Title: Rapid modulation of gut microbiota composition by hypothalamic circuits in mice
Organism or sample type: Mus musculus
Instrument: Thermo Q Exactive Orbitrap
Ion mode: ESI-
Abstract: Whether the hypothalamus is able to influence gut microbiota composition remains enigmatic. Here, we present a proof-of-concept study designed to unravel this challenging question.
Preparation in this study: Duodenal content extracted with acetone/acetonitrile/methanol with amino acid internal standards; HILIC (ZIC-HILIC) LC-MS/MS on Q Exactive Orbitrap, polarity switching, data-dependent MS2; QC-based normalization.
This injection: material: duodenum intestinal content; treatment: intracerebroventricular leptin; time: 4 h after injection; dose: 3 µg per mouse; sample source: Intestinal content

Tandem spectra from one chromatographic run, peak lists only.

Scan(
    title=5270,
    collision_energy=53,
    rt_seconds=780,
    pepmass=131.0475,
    x=np.array([54.7077, 57.0664, 73.7979, 87.0963, 91.9942, 98.5881]),
    height=np.array([69, 70, 71, 84, 100, 92])
)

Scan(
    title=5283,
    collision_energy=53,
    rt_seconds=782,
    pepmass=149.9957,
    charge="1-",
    x=np.array([53.0647, 70.0758, 123.8654, 149.9960]),
    height=np.array([40, 58, 55, 100])
)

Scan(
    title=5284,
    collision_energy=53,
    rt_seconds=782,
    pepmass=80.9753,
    x=np.array([50.3397, 52.1369, 52.5336, 78.0720]),
    height=np.array([83, 73, 81, 100])
)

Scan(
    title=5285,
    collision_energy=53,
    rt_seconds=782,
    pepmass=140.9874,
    x=np.array([51.0814, 56.0228, 90.0483, 91.9891, 126.0009, 128.0907, 133.0790]),
    height=np.array([61, 78, 73, 100, 72, 83, 66])
)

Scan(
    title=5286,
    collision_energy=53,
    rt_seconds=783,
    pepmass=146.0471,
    x=np.array([50.9706, 102.0572, 103.0574, 112.0973]),
    height=np.array([28, 100, 40, 32])
)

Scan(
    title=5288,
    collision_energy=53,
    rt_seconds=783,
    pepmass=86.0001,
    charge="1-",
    x=np.array([56.9271, 63.9971, 77.0820, 86.0003]),
    height=np.array([22, 18, 20, 100])
)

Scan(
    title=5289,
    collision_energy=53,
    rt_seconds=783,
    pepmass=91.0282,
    x=np.array([50.0822, 59.6602, 65.2803, 72.9567, 87.3980, 87.5558]),
    height=np.array([68, 81, 75, 82, 100, 87])
)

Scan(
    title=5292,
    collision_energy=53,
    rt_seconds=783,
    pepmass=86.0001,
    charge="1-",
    x=np.array([59.3436, 59.9347, 62.7448, 64.9085]),
    height=np.array([85, 95, 81, 100])
)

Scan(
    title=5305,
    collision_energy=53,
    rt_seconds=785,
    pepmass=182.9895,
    x=np.array([68.9958, 112.9871]),
    height=np.array([100, 25])
)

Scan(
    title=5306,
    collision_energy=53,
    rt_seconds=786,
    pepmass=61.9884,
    x=np.array([61.9884]),
    height=np.array([100])
)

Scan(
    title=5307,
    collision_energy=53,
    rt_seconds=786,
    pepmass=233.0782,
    x=np.array([78.9594, 91.9927, 96.9706, 100.9273, 102.0570, 118.8772]),
    height=np.array([100, 11, 23, 14, 15, 9])
)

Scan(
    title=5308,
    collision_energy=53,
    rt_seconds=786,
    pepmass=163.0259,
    x=np.array([54.3296, 58.5503, 67.8496, 79.3195, 83.3288, 91.9929, 142.0983]),
    height=np.array([62, 71, 75, 70, 73, 90, 100])
)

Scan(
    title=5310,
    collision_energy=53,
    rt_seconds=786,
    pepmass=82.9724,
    x=np.array([54.8152, 55.1024, 57.7310, 60.6505, 62.7358]),
    height=np.array([100, 77, 81, 91, 73])
)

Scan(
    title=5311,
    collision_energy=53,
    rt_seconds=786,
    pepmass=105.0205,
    x=np.array([54.3051, 54.5981, 59.0138, 71.5047, 105.0206]),
    height=np.array([14, 14, 100, 20, 36])
)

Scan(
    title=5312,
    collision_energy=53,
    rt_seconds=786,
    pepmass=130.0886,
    x=np.array([50.7687, 61.9883, 76.3862, 86.3295, 95.9231, 99.5642, 102.1458, 115.7453, 130.0888]),
    height=np.array([9, 100, 12, 13, 12, 14, 13, 13, 27])
)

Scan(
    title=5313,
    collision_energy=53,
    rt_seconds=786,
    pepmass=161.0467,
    x=np.array([53.7362, 91.9933, 128.8320]),
    height=np.array([41, 100, 47])
)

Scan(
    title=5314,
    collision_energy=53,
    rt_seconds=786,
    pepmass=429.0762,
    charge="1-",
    x=np.array([62.9490, 76.9059, 91.9930, 119.1086, 216.8686]),
    height=np.array([29, 34, 100, 32, 31])
)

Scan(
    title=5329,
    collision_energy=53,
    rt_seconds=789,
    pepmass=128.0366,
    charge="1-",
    x=np.array([55.5413, 65.7168, 91.9904, 128.0370]),
    height=np.array([6, 6, 15, 100])
)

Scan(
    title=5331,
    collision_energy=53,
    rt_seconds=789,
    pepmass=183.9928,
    x=np.array([68.9958, 69.9992, 112.0883, 113.9903, 148.9486]),
    height=np.array([100, 54, 11, 33, 13])
)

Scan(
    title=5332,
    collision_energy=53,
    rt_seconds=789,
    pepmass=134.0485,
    x=np.array([51.9763, 72.0174, 91.9886, 92.0263, 107.0372, 116.0084, 134.0487]),
    height=np.array([19, 64, 23, 25, 46, 59, 100])
)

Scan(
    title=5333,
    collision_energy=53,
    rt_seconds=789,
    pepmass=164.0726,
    x=np.array([62.9983, 63.0854, 86.1077, 102.0526, 164.0725]),
    height=np.array([67, 73, 80, 80, 100])
)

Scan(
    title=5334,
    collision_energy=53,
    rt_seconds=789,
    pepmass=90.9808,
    x=np.array([50.4715, 50.5194, 56.9344, 61.5760, 63.7754, 74.9644]),
    height=np.array([96, 79, 100, 91, 96, 97])
)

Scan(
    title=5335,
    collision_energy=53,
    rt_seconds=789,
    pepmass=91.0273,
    x=np.array([59.1256, 66.9095]),
    height=np.array([89, 100])
)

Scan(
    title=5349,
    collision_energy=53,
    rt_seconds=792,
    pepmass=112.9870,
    x=np.array([56.6191, 63.6599, 68.9958, 87.6261, 112.9870]),
    height=np.array([1, 1, 100, 1, 4])
)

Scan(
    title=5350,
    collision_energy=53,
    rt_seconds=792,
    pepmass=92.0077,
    x=np.array([50.8399, 64.4590, 72.3437, 83.5015]),
    height=np.array([76, 76, 100, 77])
)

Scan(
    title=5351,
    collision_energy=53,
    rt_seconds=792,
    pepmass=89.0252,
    x=np.array([54.7730, 71.0139, 71.7625, 77.3621, 89.0251]),
    height=np.array([2, 4, 2, 2, 100])
)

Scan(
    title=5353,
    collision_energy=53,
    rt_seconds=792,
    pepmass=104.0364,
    x=np.array([72.0094, 74.0250, 75.9012, 104.0365]),
    height=np.array([43, 100, 13, 51])
)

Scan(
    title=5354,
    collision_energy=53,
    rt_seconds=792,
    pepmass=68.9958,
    x=np.array([53.0453]),
    height=np.array([100])
)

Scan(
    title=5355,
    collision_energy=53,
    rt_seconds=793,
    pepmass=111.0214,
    x=np.array([59.9887, 78.9595, 91.9919, 97.0454, 111.0215]),
    height=np.array([14, 100, 24, 12, 39])
)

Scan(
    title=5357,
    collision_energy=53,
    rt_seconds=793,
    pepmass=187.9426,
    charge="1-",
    x=np.array([60.9656, 68.0247, 91.9895, 91.9944, 98.0191, 99.9267, 104.0765, 159.1487, 181.9989]),
    height=np.array([59, 52, 100, 65, 61, 67, 58, 65, 63])
)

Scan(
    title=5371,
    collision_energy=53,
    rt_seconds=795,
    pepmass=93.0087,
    x=np.array([62.2947, 62.4484, 80.8146, 86.7189, 93.0104]),
    height=np.array([67, 65, 63, 87, 100])
)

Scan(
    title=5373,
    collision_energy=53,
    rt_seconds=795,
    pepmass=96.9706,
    x=np.array([78.9595, 79.9578, 91.9929, 96.9706]),
    height=np.array([100, 2, 1, 9])
)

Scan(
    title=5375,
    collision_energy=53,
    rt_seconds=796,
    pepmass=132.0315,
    x=np.array([71.0143, 88.0414, 115.0049, 132.0316]),
    height=np.array([27, 100, 25, 44])
)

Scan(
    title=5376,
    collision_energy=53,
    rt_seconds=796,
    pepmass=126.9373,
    x=np.array([70.9635, 82.9466, 83.9641, 91.9910]),
    height=np.array([11, 100, 14, 28])
)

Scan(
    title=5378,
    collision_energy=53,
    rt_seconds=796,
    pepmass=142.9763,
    x=np.array([78.9595, 91.9914, 96.9706, 102.0159]),
    height=np.array([100, 16, 31, 6])
)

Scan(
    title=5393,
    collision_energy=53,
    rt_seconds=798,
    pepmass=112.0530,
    x=np.array([61.9031, 66.9359, 69.9833, 85.0568, 91.9911, 102.9244, 112.0530]),
    height=np.array([3, 3, 4, 3, 7, 3, 100])
)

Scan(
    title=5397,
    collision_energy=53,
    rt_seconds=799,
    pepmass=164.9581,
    x=np.array([59.9019, 59.9057, 78.9594, 91.9894, 96.9705, 108.9063]),
    height=np.array([4, 4, 100, 6, 19, 5])
)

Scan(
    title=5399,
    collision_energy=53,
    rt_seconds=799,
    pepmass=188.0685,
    x=np.array([50.7769, 56.6238, 72.6559, 73.2318, 74.4437, 83.9487, 91.9917]),
    height=np.array([29, 29, 29, 35, 33, 33, 100])
)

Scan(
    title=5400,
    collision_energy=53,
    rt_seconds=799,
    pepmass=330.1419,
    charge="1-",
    x=np.array([61.9884, 61.9912, 91.9934, 120.1446]),
    height=np.array([100, 16, 37, 11])
)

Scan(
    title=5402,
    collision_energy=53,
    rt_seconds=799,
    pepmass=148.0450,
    x=np.array([52.3956, 70.3530, 91.5370]),
    height=np.array([92, 95, 100])
)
